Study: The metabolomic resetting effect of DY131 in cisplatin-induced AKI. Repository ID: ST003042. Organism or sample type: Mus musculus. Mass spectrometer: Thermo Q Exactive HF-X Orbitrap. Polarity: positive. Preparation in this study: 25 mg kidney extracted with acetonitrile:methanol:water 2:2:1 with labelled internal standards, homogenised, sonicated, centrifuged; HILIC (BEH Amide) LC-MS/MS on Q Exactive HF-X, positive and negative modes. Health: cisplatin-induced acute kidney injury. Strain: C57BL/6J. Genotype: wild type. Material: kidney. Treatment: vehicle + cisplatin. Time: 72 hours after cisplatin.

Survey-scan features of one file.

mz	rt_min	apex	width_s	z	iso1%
184.1	5.89	9.3e5	5	1	8
201.1	5.89	5.2e5	5	1	7
118.1	5.92	7.1e5	27	-	-
186.1	5.92	4.6e5	6	-	-
187.1	5.92	4.5e5	5	-	-
126.1	5.94	6.5e6	7	1	6
109.1	5.94	1.8e6	7	-	-
132.1	5.94	1.2e6	5	1	6
160.1	5.96	4.7e5	12	-	-
292.2	5.97	4.7e5	5	1	13
111.1	6.02	5.3e5	16	-	-
110.0	6.07	4.6e6	4	-	-
360.2	6.07	1.2e6	5	1	20
198.1	6.07	6.4e5	6	-	-
316.2	6.07	4.4e5	5	-	-
103.1	6.07	4.2e5	6	-	-
174.1	6.08	5.7e5	12	-	-
275.2	6.11	7.8e5	4	-	-
90.1	6.13	1.1e7	5	1	3
247.1	6.13	1.4e6	4	-	-
265.1	6.13	7.1e5	7	-	-
122.1	6.13	4.2e5	10	-	-
132.1	6.14	2.3e8	5	1	4
263.1	6.14	7.5e6	3	-	-
114.1	6.14	1.4e6	5	-	-
131.7	6.14	6.6e5	5	-	-
285.1	6.16	5.1e6	4	-	-
154.1	6.17	6.6e7	4	1	4
176.0	6.17	4.2e7	4	1	6
136.0	6.17	2.6e7	4	1	4
258.0	6.17	6.1e6	5	-	-
329.1	6.17	3.0e6	3	-	-
340.0	6.17	2.9e6	3	-	-
307.1	6.17	2.8e6	3	-	-
216.0	6.17	2.3e6	4	-	-
217.1	6.17	1.5e6	4	-	-
195.1	6.17	1.2e6	3	-	-
170.0	6.17	1.2e6	5	-	-
446.0	6.17	6.9e5	5	-	-
282.0	6.17	6.6e5	4	-	-
322.0	6.17	4.5e5	6	-	-
105.0	6.19	6.1e7	4	1	2
269.0	6.19	5.5e7	4	1	6
187.0	6.19	4.9e7	4	1	4
146.0	6.19	1.2e7	4	1	4
351.0	6.19	1.1e7	4	1	7
433.0	6.19	7.7e6	4	-	-
227.0	6.19	7.6e6	4	1	20
515.0	6.19	4.6e6	4	-	-
457.0	6.19	2.3e6	4	-	-
539.0	6.19	2.2e6	3	-	-
298.0	6.19	9.2e5	4	-	-
679.0	6.19	7.6e5	4	-	-
129.0	6.20	3.0e7	4	-	-
184.1	6.20	2.9e7	4	-	-
293.0	6.20	7.8e6	4	-	-
375.0	6.20	3.4e6	4	-	-
250.9	6.20	2.3e6	4	-	-
266.1	6.20	2.3e6	5	-	-
316.9	6.20	1.1e6	4	-	-
398.9	6.20	1.1e6	4	-	-
480.9	6.20	8.4e5	4	-	-
211.0	6.20	5.4e5	5	-	-
125.0	6.20	4.3e5	4	-	-
234.9	6.22	1.2e6	5	-	-
274.9	6.22	7.9e5	5	-	-
168.9	6.22	7.6e5	5	-	-
162.1	6.23	1.5e8	6	1	7
102.1	6.23	6.9e5	6	-	-
103.0	6.25	4.2e5	6	-	-
118.1	6.26	1.8e6	5	-	-
203.1	6.26	6.8e5	3	-	-
120.1	6.28	2.7e6	10	-	-
132.1	6.30	1.8e7	7	1	4
230.1	6.30	7.9e5	4	-	-
144.1	6.31	2.1e6	5	-	-
190.1	6.31	6.2e5	10	-	-
125.1	6.31	5.6e5	7	-	-
146.1	6.33	2.4e6	4	-	-
362.2	6.36	2.4e6	4	1	17
129.1	6.37	4.1e6	5	-	-
117.1	6.41	2.0e7	4	-	-
99.1	6.41	2.6e6	4	1	4
176.1	6.41	9.7e5	6	-	-
256.1	6.41	5.8e5	7	1	9
91.1	6.44	4.5e5	22	-	-
90.1	6.45	2.8e6	5	-	-
241.1	6.47	2.2e6	5	1	7
263.1	6.47	1.3e6	4	1	7
246.1	6.47	4.7e5	8	-	-
229.2	6.48	6.8e6	4	1	11
148.0	6.48	1.1e6	8	-	-
136.1	6.50	2.7e6	27	1	5
393.2	6.50	1.1e6	4	1	19
406.1	6.50	1.0e6	4	1	16
111.1	6.50	5.4e5	18	-	-
217.1	6.52	1.2e6	4	1	7
174.1	6.52	5.0e5	20	-	-
104.1	6.55	9.3e6	4	1	4
86.1	6.55	2.1e6	4	-	-
87.0	6.55	2.1e6	4	-	-
314.2	6.55	9.2e5	5	1	16
302.2	6.55	6.3e5	4	-	-
258.1	6.56	5.5e5	5	-	-
110.1	6.56	4.6e5	4	-	-
255.1	6.56	4.6e5	8	-	-
316.2	6.58	2.8e6	5	1	16
318.2	6.58	2.2e6	4	1	16
231.2	6.58	8.6e5	5	-	-
191.0	6.58	7.1e5	6	-	-
147.1	6.59	5.3e7	6	1	5
130.0	6.59	2.9e7	6	1	5
84.0	6.59	5.8e6	6	1	4
169.1	6.59	4.5e6	6	-	-
171.1	6.59	3.1e6	6	1	7
244.1	6.59	1.5e6	5	1	10
185.0	6.59	1.5e6	6	1	5
261.1	6.59	1.3e6	5	-	-
283.1	6.59	1.2e6	5	-	-
101.1	6.59	1.0e6	7	-	-
214.1	6.59	7.8e5	11	1	10
299.1	6.61	7.8e5	5	-	-
146.1	6.62	2.3e7	5	-	-
199.0	6.62	5.0e5	4	1	13
358.2	6.62	4.7e5	3	-	-
228.1	6.64	1.0e6	13	-	-
106.0	6.64	7.9e5	7	-	-
360.2	6.66	2.6e6	5	1	20
176.1	6.67	4.8e6	5	-	-
133.1	6.67	1.2e6	6	-	-
175.1	6.69	6.4e6	4	-	-
302.2	6.69	4.5e5	5	-	-
304.2	6.70	6.6e7	4	1	15
170.1	6.70	2.2e6	5	-	-
160.1	6.73	1.2e8	5	1	8
515.2	6.76	2.6e7	5	1	24
257.0	6.76	7.7e5	5	-	-
258.1	6.78	3.7e8	5	1	9
104.1	6.78	1.2e7	6	1	5
184.1	6.78	4.6e6	5	-	-
772.3	6.78	2.0e6	4	1	26
125.0	6.78	1.3e6	5	-	-
794.3	6.78	8.3e5	5	-	-
483.2	6.78	5.9e5	5	-	-
99.0	6.78	5.2e5	4	-	-
166.0	6.78	5.0e5	5	-	-
86.1	6.78	4.6e5	5	-	-
537.2	6.79	2.6e6	6	1	18
553.2	6.79	5.8e5	5	-	-
280.1	6.81	9.0e6	6	1	9
226.1	6.81	6.5e6	6	1	7
276.1	6.81	7.1e5	3	-	-
336.1	6.81	6.7e5	6	-	-
221.0	6.81	5.7e5	7	-	-
217.2	6.81	4.8e5	4	-	-
296.1	6.82	2.6e6	8	1	10
189.1	6.82	1.8e6	4	1	13
195.1	6.82	7.6e5	4	-	-
302.2	6.84	3.0e6	4	-	-
288.1	6.84	1.6e6	5	-	-
334.2	6.85	8.2e6	4	1	17
147.1	6.85	3.6e6	6	-	-
244.1	6.85	1.3e6	5	-	-
132.1	6.85	1.1e6	9	-	-
365.1	6.85	5.3e5	4	-	-
307.0	6.85	4.6e5	5	-	-
248.1	6.87	6.5e6	4	1	10
270.1	6.87	8.0e5	4	-	-
251.1	6.87	4.3e5	5	-	-
176.1	6.88	1.5e6	5	-	-
255.1	6.88	8.0e5	5	-	-
159.1	6.88	7.6e5	5	-	-
216.1	6.90	1.9e7	4	1	5
332.2	6.90	4.6e6	5	1	16
238.0	6.90	1.3e6	5	-	-
198.1	6.90	8.6e5	4	-	-
431.1	6.90	6.7e5	4	-	-
574.1	6.92	5.1e5	4	-	-
234.1	6.92	4.8e5	4	-	-
326.1	6.93	1.0e6	5	-	-
308.1	6.93	4.9e5	5	-	-
290.2	6.95	1.3e8	4	1	15
348.1	6.95	6.9e5	5	1	13
148.1	6.98	1.3e8	5	1	6
130.0	6.98	2.6e7	5	1	4
102.1	6.98	6.9e6	5	1	3
171.1	6.98	3.0e6	5	1	7
154.1	6.98	1.1e6	4	-	-
85.0	6.98	5.2e5	5	-	-
147.6	6.98	4.8e5	4	-	-
786.2	6.99	1.1e6	4	1	29
332.2	7.01	2.0e6	5	-	-
378.2	7.01	4.9e5	5	1	24
276.1	7.02	4.3e7	5	1	13
175.1	7.02	2.5e6	5	-	-
262.1	7.02	2.2e6	4	-	-
304.2	7.04	4.2e6	4	1	14
334.2	7.05	2.3e7	3	-	-
174.1	7.05	1.2e6	5	-	-
252.1	7.05	1.1e6	10	1	10
335.2	7.08	9.8e6	5	1	5
156.1	7.10	8.3e6	30	1	6
176.1	7.10	6.1e6	4	1	5
110.1	7.10	1.9e6	29	-	-
84.0	7.10	5.5e5	6	-	-
170.1	7.11	5.1e6	35	-	-
134.0	7.11	3.0e6	6	1	4
247.1	7.11	9.1e5	5	-	-
124.1	7.11	7.2e5	35	-	-
242.1	7.14	1.1e7	5	1	8
219.1	7.14	2.2e6	5	-	-
384.1	7.14	9.5e5	4	1	17
264.1	7.14	4.2e5	4	-	-
256.1	7.16	4.6e5	6	1	12
162.1	7.17	1.2e7	5	1	6
222.1	7.17	3.9e6	4	1	7
144.1	7.17	3.0e6	5	-	-
320.2	7.17	2.3e6	4	1	14
116.1	7.17	7.2e5	5	1	4
98.1	7.17	6.7e5	5	-	-
205.1	7.17	5.2e5	4	-	-
306.2	7.19	4.2e7	4	1	14
470.0	7.21	1.2e6	4	1	14
241.1	7.22	1.8e6	5	-	-
200.0	7.25	4.7e5	5	-	-
245.1	7.27	7.6e5	4	-	-
350.2	7.28	1.1e7	4	1	17
261.1	7.28	4.0e6	4	1	11
249.1	7.30	4.8e5	5	1	9
319.1	7.31	4.7e5	4	-	-
227.1	7.33	5.3e5	5	1	13
128.1	7.35	4.8e5	78	-	-
205.1	7.38	1.3e7	5	1	7
130.0	7.38	1.2e6	7	-	-
188.1	7.38	7.7e5	5	-	-
347.2	7.38	5.8e5	4	-	-
229.1	7.39	6.3e6	5	1	10
560.1	7.41	1.9e6	4	1	17
275.1	7.42	1.0e6	4	1	26
148.1	7.42	7.4e5	9	-	-
182.1	7.42	5.9e5	8	1	5
348.1	7.49	1.1e7	3	1	11
333.1	7.50	6.5e5	7	-	-
276.1	7.52	9.1e6	5	1	11
347.2	7.52	5.4e5	6	-	-
235.1	7.53	6.6e5	4	1	12
204.1	7.57	3.8e6	4	-	-
138.1	7.57	2.3e6	5	1	7
241.0	7.57	2.2e6	10	1	6
186.1	7.57	1.9e6	4	1	7
173.0	7.57	1.6e6	6	-	-
608.1	7.57	1.2e6	4	1	21
99.0	7.57	9.1e5	6	-	-
144.1	7.57	8.6e5	5	-	-
96.0	7.57	4.6e5	6	-	-
664.1	7.61	5.6e5	4	1	22
348.1	7.63	1.9e6	10	-	-
262.1	7.67	4.3e5	5	-	-
246.1	7.69	1.0e6	5	-	-
325.0	7.69	4.9e5	5	1	6
345.1	7.71	2.3e6	4	1	13
247.1	7.72	1.3e7	8	1	11
136.1	7.72	3.5e6	76	-	-
489.1	7.72	2.9e6	4	1	15
180.1	7.72	9.8e5	4	-	-
363.1	7.72	5.8e5	7	-	-
212.0	7.74	7.5e5	4	1	3
137.0	7.78	3.9e6	6	-	-
349.1	7.78	2.9e6	5	1	9
405.0	7.78	6.5e5	6	1	13
277.1	7.85	6.7e5	5	1	13
112.1	7.96	1.2e6	6	-	-
324.1	7.96	8.3e5	5	1	10
192.0	7.96	8.1e5	4	1	5
428.0	7.99	8.1e5	7	1	12
234.1	8.01	2.2e6	5	1	11
277.1	8.05	1.1e7	4	1	11
137.0	8.05	1.6e6	7	-	-
248.1	8.05	9.9e5	6	1	12
364.1	8.05	4.9e5	6	1	11
346.1	8.05	4.5e5	6	1	12
142.0	8.07	1.1e7	7	1	2
283.0	8.07	6.0e5	6	-	-
223.1	8.11	1.5e6	6	1	9
112.1	8.11	1.0e6	6	-	-
291.1	8.18	4.6e5	6	-	-
247.1	8.21	7.7e6	7	1	11
370.1	8.24	4.2e5	6	-	-
367.1	8.29	1.8e6	6	1	11
184.1	8.30	1.1e8	8	1	5
262.0	8.30	4.5e6	10	1	4
125.0	8.30	7.4e5	8	-	-
206.1	8.30	6.6e5	8	1	9
286.1	8.30	5.4e5	9	-	-
86.1	8.30	4.3e5	8	-	-
258.1	8.32	5.4e5	35	-	-
338.1	8.33	5.1e5	5	1	13
304.2	8.43	4.4e5	6	1	13
203.1	8.47	4.5e5	3	-	-
203.1	8.52	9.6e5	6	1	8
234.1	8.62	8.4e5	6	1	11
242.6	8.76	2.5e6	5	1	4
243.1	8.77	5.9e5	5	-	-
175.1	8.82	8.5e6	12	1	6
147.1	8.95	2.6e6	7	-	-
130.1	8.97	1.3e6	9	1	5
84.1	8.98	4.5e5	9	-	-
189.2	9.01	9.9e6	8	1	9
260.2	9.03	5.7e5	5	1	13
161.1	9.11	9.2e5	7	-	-
246.2	9.14	7.5e6	4	1	10
357.2	9.20	5.5e5	7	1	17
181.0	9.84	4.4e5	7	-	-
226.2	9.96	7.6e5	62	1	14
208.2	9.96	5.2e5	85	1	22
169.1	9.97	6.2e5	85	-	-
136.1	10.63	4.4e5	24	1	14
806.6	10.65	4.8e5	5	1	50
792.6	10.65	4.3e5	5	-	-
87.1	11.52	6.4e5	41	-	-
